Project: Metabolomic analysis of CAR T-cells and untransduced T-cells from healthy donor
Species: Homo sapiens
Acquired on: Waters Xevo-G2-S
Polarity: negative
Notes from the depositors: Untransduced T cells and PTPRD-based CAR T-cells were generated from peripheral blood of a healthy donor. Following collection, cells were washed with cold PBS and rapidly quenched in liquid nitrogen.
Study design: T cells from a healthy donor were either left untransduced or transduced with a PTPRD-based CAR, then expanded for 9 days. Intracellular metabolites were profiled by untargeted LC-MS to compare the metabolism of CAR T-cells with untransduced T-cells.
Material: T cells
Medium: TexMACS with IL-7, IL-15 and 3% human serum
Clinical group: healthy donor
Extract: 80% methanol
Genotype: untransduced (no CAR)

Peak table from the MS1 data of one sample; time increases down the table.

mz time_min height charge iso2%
371.021 1.18 7.3e3 - -
425.079 1.18 6.3e3 - -
365.002 1.18 5.6e3 - -
127.875 1.18 5.5e3 - -
160.938 1.18 4.9e3 - -
574.931 1.18 4.2e3 - -
576.074 1.20 1.6e4 - -
208.959 1.20 1.6e4 - -
420.020 1.20 1.6e4 - -
501.934 1.20 1.1e4 - -
380.023 1.20 8.7e3 - -
554.020 1.20 6.6e3 - -
186.873 1.20 4.9e3 - -
699.062 1.20 4.6e3 - -
708.013 1.20 4.6e3 - -
554.093 1.20 4.4e3 - -
589.054 1.20 4.3e3 - -
688.034 1.20 3.9e3 - -
482.020 1.21 3.1e4 1 -
520.099 1.21 2.9e4 - -
691.136 1.21 2.7e4 - -
255.830 1.21 2.6e4 - -
257.827 1.21 2.5e4 - -
228.983 1.21 2.3e4 - -
669.155 1.21 2.1e4 - -
443.995 1.21 1.9e4 - -
713.118 1.21 1.7e4 - -
218.990 1.21 1.7e4 - -
789.107 1.21 7.8e3 - -
179.057 1.21 7.7e3 - -
157.012 1.21 7.0e3 - -
184.882 1.21 5.2e3 - -
178.999 1.21 5.2e3 - -
288.074 1.23 3.4e4 - -
254.086 1.23 3.3e4 - -
755.110 1.23 3.1e4 - -
464.004 1.23 3.1e4 - -
350.052 1.23 2.8e4 - -
344.042 1.23 2.7e4 - -
440.085 1.23 2.6e4 - -
470.004 1.23 2.2e4 - -
777.094 1.23 2.2e4 - -
358.999 1.23 1.7e4 - -
260.066 1.23 1.6e4 - -
799.083 1.23 1.3e4 - -
360.004 1.23 1.2e4 - -
210.094 1.23 1.1e4 - -
935.167 1.23 1.1e4 - -
143.052 1.23 1.1e4 - -
551.031 1.23 6.7e3 - -
224.949 1.23 5.5e3 - -
290.976 1.23 4.5e3 - -
670.933 1.25 1.4e4 - -
419.063 1.25 1.3e4 - -
375.034 1.25 1.2e4 - -
336.967 1.25 9.0e3 - -
740.087 1.25 8.6e3 - -
152.999 1.25 6.2e3 - -
487.052 1.25 4.9e3 - -
185.018 1.27 3.4e4 - -
583.047 1.27 2.8e4 - -
695.106 1.27 2.8e4 - -
572.097 1.27 2.7e4 - -
648.950 1.27 2.5e4 - -
775.084 1.27 2.5e4 - -
291.066 1.27 2.0e4 - -
232.982 1.27 1.9e4 - -
314.985 1.27 1.2e4 - -
584.975 1.27 8.2e3 - -
381.046 1.27 7.8e3 - -
143.957 1.27 5.3e3 - -
624.937 1.27 4.3e3 - -
303.041 1.28 3.0e4 - -
825.176 1.28 3.0e4 - -
147.035 1.28 2.9e4 - -
355.954 1.28 1.8e4 - -
340.993 1.28 1.5e4 - -
275.017 1.28 1.3e4 - -
169.016 1.28 1.1e4 - -
214.994 1.28 9.5e3 - -
155.957 1.28 8.0e3 - -
476.051 1.28 3.9e3 - -
540.962 1.30 3.3e4 - -
213.009 1.30 3.3e4 - -
464.977 1.30 2.9e4 - -
842.089 1.30 2.8e4 - -
640.050 1.30 2.4e4 - -
562.947 1.30 2.3e4 - -
801.063 1.30 2.3e4 1 -
750.948 1.30 2.1e4 - -
518.981 1.30 2.0e4 - -
577.910 1.30 1.7e4 - -
833.070 1.30 1.6e4 - -
430.934 1.30 1.5e4 - -
279.916 1.30 1.5e4 - -
272.965 1.30 1.4e4 - -
422.004 1.30 1.4e4 - -
855.048 1.30 1.2e4 - -
312.968 1.30 1.1e4 - -
836.074 1.30 1.1e4 - -
480.942 1.30 1.1e4 - -
656.039 1.30 1.1e4 - -
772.931 1.30 9.6e3 - -
503.091 1.30 9.6e3 - -
326.948 1.30 9.5e3 - -
547.979 1.30 9.2e3 - -
155.003 1.30 9.0e3 - -
363.892 1.30 8.5e3 - -
700.986 1.30 7.6e3 - -
686.979 1.30 7.0e3 - -
199.947 1.30 7.0e3 - -
556.925 1.30 6.6e3 - -
687.948 1.30 6.5e3 - -
940.063 1.30 6.4e3 - -
341.912 1.30 5.2e3 - -
222.931 1.30 4.7e3 - -
354.943 1.32 2.6e4 - -
271.065 1.32 2.2e4 - -
280.996 1.32 1.6e4 - -
348.933 1.32 1.5e4 - -
218.990 1.32 1.4e4 - -
590.943 1.32 8.8e3 - -
864.070 1.32 7.8e3 - -
468.889 1.32 7.7e3 - -
474.904 1.32 6.5e3 - -
289.945 1.32 6.4e3 - -
176.910 1.32 4.2e3 - -
726.050 1.33 3.0e4 1 -
685.022 1.33 2.6e4 - -
422.101 1.33 1.5e4 - -
545.987 1.33 9.9e3 - -
358.020 1.33 9.7e3 - -
626.070 1.33 9.1e3 - -
499.954 1.33 8.1e3 - -
210.958 1.33 7.8e3 - -
444.080 1.33 5.2e3 - -
292.000 1.33 4.5e3 - -
162.845 1.35 3.5e4 - -
199.811 1.35 3.3e4 - -
255.830 1.35 2.7e4 - -
707.003 1.35 2.4e4 - -
164.842 1.35 1.2e4 - -
259.823 1.35 9.6e3 - -
515.065 1.35 7.2e3 - -
742.015 1.35 7.1e3 - -
709.937 1.35 6.9e3 - -
312.920 1.35 5.5e3 - -
125.878 1.35 5.2e3 - -
153.873 1.35 4.1e3 - -
257.827 1.37 2.5e4 - -
399.023 1.37 2.4e4 - -
196.026 1.37 2.4e4 - -
96.965 1.37 2.3e4 - -
738.076 1.37 2.2e4 - -
292.880 1.37 2.0e4 - -
258.000 1.37 1.9e4 - -
211.994 1.37 1.7e4 - -
341.040 1.37 1.7e4 - -
269.972 1.37 1.4e4 - -
393.010 1.37 1.2e4 - -
773.087 1.37 1.2e4 - -
216.920 1.37 1.2e4 - -
617.979 1.37 1.2e4 1 -
603.019 1.37 1.1e4 - -
223.846 1.37 1.0e4 - -
217.938 1.37 9.9e3 - -
584.966 1.37 9.7e3 - -
589.050 1.37 8.9e3 - -
327.938 1.37 8.6e3 - -
309.969 1.37 8.5e3 - -
201.965 1.37 8.3e3 - -
656.894 1.37 7.1e3 - -
770.009 1.37 7.1e3 - -
184.882 1.37 7.0e3 - -
577.061 1.37 6.6e3 - -
285.943 1.37 6.1e3 - -
606.339 1.37 5.5e3 - -
582.507 1.37 4.8e3 - -
217.858 1.37 4.6e3 - -
644.046 1.39 1.9e4 - -
451.053 1.39 1.4e4 - -
650.056 1.39 1.2e4 - -
372.115 1.39 1.0e4 - -
389.061 1.39 9.2e3 - -
660.019 1.39 8.3e3 - -
393.073 1.39 8.2e3 - -
531.012 1.39 5.4e3 - -
445.038 1.39 5.2e3 - -
647.005 1.39 4.3e3 - -
204.058 1.39 4.2e3 - -
202.055 1.40 2.6e4 - -
831.136 1.40 2.2e4 - -
163.045 1.40 2.1e4 - -
686.033 1.40 2.1e4 1 33
310.033 1.40 1.8e4 - -
659.005 1.40 1.5e4 - -
292.090 1.40 1.5e4 - -
440.011 1.40 1.5e4 - -
246.025 1.40 1.4e4 - -
739.996 1.40 1.3e4 - -
